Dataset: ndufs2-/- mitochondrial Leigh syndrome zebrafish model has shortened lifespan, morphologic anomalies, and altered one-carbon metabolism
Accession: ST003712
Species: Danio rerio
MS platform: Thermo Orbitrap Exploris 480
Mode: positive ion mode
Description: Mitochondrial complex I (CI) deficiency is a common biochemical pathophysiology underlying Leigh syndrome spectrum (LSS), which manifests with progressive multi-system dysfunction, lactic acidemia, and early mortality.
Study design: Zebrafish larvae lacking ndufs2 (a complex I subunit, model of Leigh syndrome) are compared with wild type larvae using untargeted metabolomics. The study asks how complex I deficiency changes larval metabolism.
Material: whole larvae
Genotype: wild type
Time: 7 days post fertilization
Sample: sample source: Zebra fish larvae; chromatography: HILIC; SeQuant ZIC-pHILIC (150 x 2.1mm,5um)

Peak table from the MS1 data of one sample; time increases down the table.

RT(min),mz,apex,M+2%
2.72,302.306,1.7e5,-
2.72,131.118,1.6e5,-
2.72,794.561,1.4e5,-
2.72,526.432,1.1e5,-
2.72,724.529,1.1e5,-
2.72,162.113,1.1e5,-
2.72,514.232,1.0e5,-
2.72,756.554,8.5e4,-
2.72,141.114,8.1e4,-
2.72,777.564,7.9e4,-
2.72,235.120,7.7e4,-
2.72,231.125,7.2e4,-
2.75,263.143,3.2e5,-
2.75,136.112,2.3e5,-
2.75,493.253,1.3e5,-
2.75,415.142,1.2e5,-
2.75,265.155,8.4e4,-
2.75,751.548,8.4e4,-
2.75,336.193,7.3e4,-
2.75,186.222,6.8e4,-
2.75,159.077,6.8e4,-
2.75,432.239,6.8e4,-
2.77,204.135,1.6e5,-
2.77,267.135,1.1e5,-
2.84,179.064,1.8e5,-
2.84,127.123,1.1e5,-
2.84,96.045,1.0e5,-
2.86,90.091,4.5e5,-
2.86,174.128,2.3e5,-
2.86,350.175,1.4e5,-
2.86,300.181,1.1e5,-
2.86,261.131,8.0e4,-
2.86,772.587,7.4e4,-
2.86,686.201,6.9e4,-
2.86,864.577,6.8e4,-
2.89,166.098,2.9e5,-
2.89,232.118,1.1e5,-
2.89,172.134,9.2e4,-
2.91,232.174,1.1e5,-
2.91,391.202,8.4e4,-
2.94,123.085,2.4e5,-
2.94,104.993,6.7e4,-
2.98,859.531,7.0e4,-
3.01,295.166,2.0e5,-
3.01,314.182,1.1e5,-
3.01,176.144,9.5e4,-
3.01,188.129,8.0e4,-
3.01,283.176,7.1e4,-
3.01,227.212,6.7e4,-
3.01,130.087,6.4e4,-
3.03,290.161,3.1e5,-
3.03,99.055,2.5e5,-
3.03,106.086,9.5e4,-
3.03,482.316,8.9e4,-
3.03,143.155,7.3e4,-
3.03,225.197,6.9e4,-
3.03,430.267,6.6e4,-
3.03,484.364,6.5e4,-
3.06,267.186,1.3e5,-
3.06,167.155,9.2e4,-
3.08,231.125,7.2e4,-
3.08,256.176,7.0e4,-
3.08,237.124,6.6e4,-
3.10,218.044,6.7e4,-
3.10,440.242,6.6e4,-
3.13,194.118,1.3e5,-
3.13,482.337,7.2e4,-
3.15,486.293,1.5e5,-
3.15,207.160,1.2e5,-
3.15,181.092,1.1e5,-
3.15,225.135,7.4e4,-
3.15,213.124,7.4e4,-
3.17,134.081,1.3e6,-
3.17,150.113,7.8e5,-
3.17,124.087,6.9e5,-
3.17,143.082,2.2e5,-
3.17,248.036,1.1e5,-
3.17,275.278,1.1e5,-
3.17,87.055,8.0e4,-
3.17,213.160,6.7e4,-
3.17,541.334,6.7e4,-
3.20,526.294,5.8e5,-
3.20,229.155,2.1e5,-
3.20,172.117,1.8e5,-
3.20,839.565,9.1e4,-
3.20,212.165,9.0e4,-
3.20,213.095,9.0e4,-
3.20,114.055,8.1e4,-
3.20,738.509,7.5e4,-
3.20,117.066,6.6e4,-
3.20,252.049,6.6e4,-
3.22,180.088,1.3e6,-
3.22,183.053,1.0e5,-
3.25,128.071,2.1e5,-
3.25,156.077,1.7e5,-
3.25,320.165,1.1e5,-
3.25,810.530,8.1e4,-
3.25,558.237,7.6e4,-
3.25,186.113,6.9e4,-
3.27,124.087,6.8e5,-
3.27,88.076,5.4e5,-
3.27,280.105,1.8e5,-
3.27,207.125,1.5e5,-
3.27,207.018,1.3e5,-
3.27,608.240,8.4e4,-
3.29,208.118,3.4e5,-
3.29,83.061,2.4e5,-
3.29,359.230,2.2e5,-
3.32,144.066,5.2e5,-
3.32,104.107,3.0e5,-
3.32,217.105,2.0e5,-
3.32,155.155,1.2e5,-
3.32,273.168,1.2e5,-
3.32,252.110,1.0e5,-
3.32,254.160,9.7e4,-
3.32,592.266,7.9e4,-
3.34,213.099,7.9e5,-
3.34,214.091,4.6e5,-
3.34,368.230,1.3e5,-
3.34,721.559,7.4e4,-
3.34,181.170,7.4e4,-
3.36,162.076,5.0e5,-
3.36,164.092,4.5e5,-
3.36,289.176,4.5e5,-
3.36,211.137,2.2e5,-
3.36,145.097,2.1e5,-
3.39,125.071,2.3e5,-
3.39,142.087,1.4e5,-
3.39,826.574,7.3e4,-
3.39,130.050,6.9e4,-
3.39,538.388,6.7e4,-
3.41,210.080,7.1e5,-
3.41,166.108,1.9e5,-
3.41,178.108,1.8e5,-
3.41,100.087,1.7e5,-
3.41,246.243,1.4e5,-
3.41,102.092,1.3e5,-
3.41,423.184,1.1e5,-
3.41,214.100,1.1e5,-
3.41,117.102,1.1e5,-
3.41,251.055,1.0e5,-
3.41,152.057,9.3e4,-
3.41,382.246,7.3e4,-
3.41,778.577,6.8e4,-
3.44,89.071,1.3e6,-
3.44,100.076,1.1e5,-
3.44,213.095,9.3e4,-
3.44,219.134,7.3e4,-
3.44,130.087,7.2e4,-
3.44,120.102,6.8e4,-
3.46,226.181,1.9e5,-
3.46,155.082,1.1e5,-
3.46,255.207,6.5e4,-
3.48,858.528,1.4e5,-
3.48,300.202,6.8e4,-
3.48,173.129,6.8e4,-
3.48,209.165,6.7e4,-
3.51,230.141,4.4e5,-
3.51,100.112,2.7e5,-
3.51,212.099,7.9e4,-
3.53,167.079,2.4e5,-
3.53,228.196,1.7e5,-
3.53,338.343,1.0e5,-
3.56,250.052,1.1e6,-
3.56,282.120,2.2e5,-
3.56,252.049,8.3e4,-
3.56,261.190,7.0e4,-
3.58,108.081,9.8e4,-
3.58,137.046,9.2e4,-
3.58,274.188,8.1e4,-
3.58,385.275,6.7e4,-
3.58,722.513,6.6e4,-
3.60,131.082,2.6e5,-
3.60,194.154,1.1e5,-
3.60,172.097,8.1e4,-
3.60,583.325,8.1e4,-
3.60,244.191,6.9e4,-
3.60,468.391,6.8e4,-
3.63,274.275,5.7e5,-
3.63,304.301,2.0e5,-
3.63,216.135,1.3e5,-
3.63,95.086,8.1e4,-
3.65,215.126,7.5e4,-
3.65,830.512,7.0e4,-
3.65,155.118,6.9e4,-
3.67,114.092,3.7e5,-
3.70,111.056,3.1e5,-
3.70,199.164,1.7e5,-
3.70,874.502,1.3e5,-
3.70,261.132,9.2e4,-
3.70,570.459,8.5e4,-
3.72,112.896,3.4e5,-
3.72,156.042,1.1e5,-
3.72,232.145,7.6e4,-
3.72,364.191,7.2e4,-
3.75,231.171,8.8e5,-
3.75,377.147,2.9e5,-
3.75,318.301,1.8e5,-
3.75,310.202,1.5e5,-
3.75,316.224,1.3e5,-
3.75,139.051,1.1e5,-
3.75,602.227,9.4e4,-
3.75,308.234,8.9e4,-
3.75,536.240,7.3e4,-
3.75,328.213,6.7e4,-
3.77,247.167,1.5e6,-
3.77,198.161,1.4e6,-
3.77,266.139,7.4e5,-
3.77,564.271,7.1e5,-
3.77,332.219,5.2e5,-
3.77,139.123,3.1e5,-
3.77,208.170,3.0e5,-
3.77,153.064,2.3e5,-
3.77,290.270,1.5e5,-
3.77,140.002,9.7e4,-
3.77,358.208,8.9e4,-
3.77,186.113,7.1e4,-
3.77,614.485,7.1e4,-
3.77,318.182,6.8e4,-
3.77,737.403,6.8e4,-
3.79,202.181,9.3e5,-
3.79,124.087,8.1e5,-
3.79,114.893,1.1e5,-
3.79,366.203,1.1e5,-
3.79,94.045,8.9e4,-
3.79,252.050,8.3e4,-
3.79,113.108,7.6e4,-
3.82,222.063,1.2e6,-
3.82,208.047,7.9e4,-
3.84,260.019,2.6e5,-
3.84,336.193,1.4e5,-
3.84,244.045,1.3e5,-
3.87,101.071,2.5e5,-
3.87,97.076,1.5e5,-
3.87,235.112,1.1e5,-
3.87,310.223,7.3e4,-
3.87,125.091,7.2e4,-
3.89,548.297,7.3e5,-
3.89,148.134,7.0e5,-
3.89,234.078,5.9e5,-
3.89,249.127,4.2e5,-
3.89,217.155,3.2e5,-
3.89,334.180,1.4e5,-
3.89,130.123,1.1e5,-
3.91,165.114,7.5e5,-
3.91,345.214,1.0e5,-
3.91,382.246,7.3e4,-
3.94,288.944,1.4e5,-
3.94,310.927,1.0e5,-
3.94,275.069,1.0e5,-
3.94,533.327,7.6e4,-
3.94,115.087,6.7e4,-
3.96,367.095,4.1e5,-
3.96,272.971,1.7e5,-
3.96,265.004,1.6e5,-
3.96,462.268,1.1e5,-
3.96,268.015,8.3e4,-
3.96,520.266,6.4e4,-
3.99,250.988,7.6e5,-
4.06,586.253,1.8e5,-
4.06,480.279,1.5e5,-
4.06,153.091,7.2e4,-
4.08,606.371,8.2e4,-
4.08,107.967,7.1e4,-
4.08,123.941,6.9e4,-
4.13,183.150,6.9e4,-
4.18,157.134,3.7e5,-
4.20,158.154,1.6e5,-
4.20,80.948,1.3e5,-
4.20,139.915,7.8e4,-
4.22,136.062,1.0e6,-
4.22,269.108,4.0e5,-
4.22,96.922,3.0e5,-
4.22,125.108,2.0e5,-
4.22,98.919,9.6e4,-
4.22,269.102,7.0e4,-
4.32,150.113,1.5e6,-
4.34,319.137,1.2e5,-
4.37,172.095,1.5e5,-
4.46,399.168,1.1e5,-
4.49,417.338,3.4e5,-
4.49,393.241,1.0e5,-
4.51,115.123,3.9e5,-
4.51,563.287,1.2e5,-
4.51,816.476,7.8e4,-
4.51,484.365,7.1e4,-
4.51,630.423,7.0e4,-
4.54,188.201,8.3e5,-
4.54,144.928,1.2e5,-
4.54,541.266,1.0e5,-
4.54,761.305,7.4e4,-
4.56,160.902,1.2e5,-
4.56,201.124,9.7e4,-
4.58,266.139,6.6e5,-
4.58,146.118,3.9e5,-
4.61,184.145,7.2e5,-
4.61,244.155,2.9e5,-
4.61,345.214,1.0e5,-
4.61,288.181,9.0e4,-
4.63,218.068,9.6e5,-
4.63,172.120,3.0e5,-
4.63,203.140,2.4e5,-
4.63,375.225,1.2e5,-
4.63,761.457,7.5e4,-
4.65,165.051,5.8e5,-
4.65,236.074,2.5e5,-
4.65,614.176,1.9e5,-
4.65,389.241,1.2e5,-
4.65,336.160,1.0e5,-
4.65,257.114,8.0e4,-
4.65,731.352,6.9e4,-
4.68,674.115,9.1e4,-
4.68,318.075,7.6e4,-
4.70,137.046,6.6e5,-
4.70,296.104,1.3e5,-
4.70,656.345,1.2e5,-
4.70,349.177,1.1e5,-
4.70,191.118,1.0e5,-
4.73,236.074,4.9e5,-
4.73,296.094,2.8e5,-
4.73,236.072,1.9e5,-
4.73,275.111,1.8e5,-
4.73,311.147,1.2e5,-
4.73,821.408,1.0e5,-
4.73,296.091,9.7e4,-
4.73,778.385,8.7e4,-
4.73,667.103,6.7e4,-
4.73,501.304,6.6e4,-
4.75,254.089,6.2e5,-
4.75,296.105,3.9e5,-
4.75,278.094,2.4e5,-
4.75,139.050,1.9e5,-
4.75,270.149,1.1e5,-
4.75,291.085,8.8e4,-
4.75,165.091,8.8e4,-
4.75,275.076,7.7e4,-
4.75,230.141,7.5e4,-
4.75,126.055,7.4e4,-
4.75,506.765,6.8e4,-
4.75,460.278,6.6e4,-
4.75,88.022,6.5e4,-
4.77,297.097,7.3e5,9
4.77,354.153,6.9e5,-
4.77,279.086,5.7e5,-
4.77,313.126,4.9e5,-
4.77,210.063,2.5e5,-
4.77,672.394,1.6e5,-
4.77,291.050,1.5e5,-
4.77,274.177,1.1e5,-
4.77,226.776,1.1e5,-
4.77,207.076,9.5e4,-
4.77,446.262,7.9e4,-
4.77,219.065,7.3e4,-
4.77,281.150,6.7e4,-
4.80,210.134,1.3e6,-
4.80,195.099,1.0e6,-
4.80,629.147,6.8e5,-
4.80,651.129,5.3e5,-
4.80,111.092,5.1e5,-
4.80,372.012,4.7e5,-
4.80,319.079,3.6e5,-
4.80,673.111,2.6e5,-
4.80,335.053,2.3e5,-
4.80,689.085,1.8e5,-
4.80,276.181,1.5e5,-
4.80,378.090,1.5e5,-
4.80,180.052,1.2e5,-
4.80,215.140,1.2e5,-
4.80,96.045,1.0e5,-
4.80,952.231,1.0e5,-
4.80,946.223,1.0e5,-
4.80,650.397,9.1e4,-
4.80,629.139,9.0e4,-
4.80,545.144,7.5e4,-
4.80,430.267,7.3e4,-
4.80,258.060,7.3e4,-
4.80,374.010,7.1e4,-
4.80,469.278,6.9e4,-
4.80,314.092,6.9e4,-
4.80,628.384,6.6e4,-
4.80,300.192,6.5e4,-
4.80,417.174,6.4e4,-
4.82,340.064,1.2e6,-
4.82,635.155,1.0e6,-
4.82,236.074,7.0e5,-
4.82,192.088,5.1e5,-
4.82,143.118,2.7e5,-
4.82,318.088,1.1e5,-
4.82,930.248,1.1e5,-
4.82,232.116,9.9e4,-
4.82,167.070,9.4e4,-
4.82,193.060,8.9e4,-
4.82,137.041,6.8e4,-
4.84,236.081,4.8e5,-
4.84,296.094,3.6e5,-
4.84,236.083,3.0e5,-
4.84,278.084,2.5e5,-
4.84,224.126,2.0e5,-
4.84,296.107,1.7e5,-
4.84,236.085,1.7e5,-
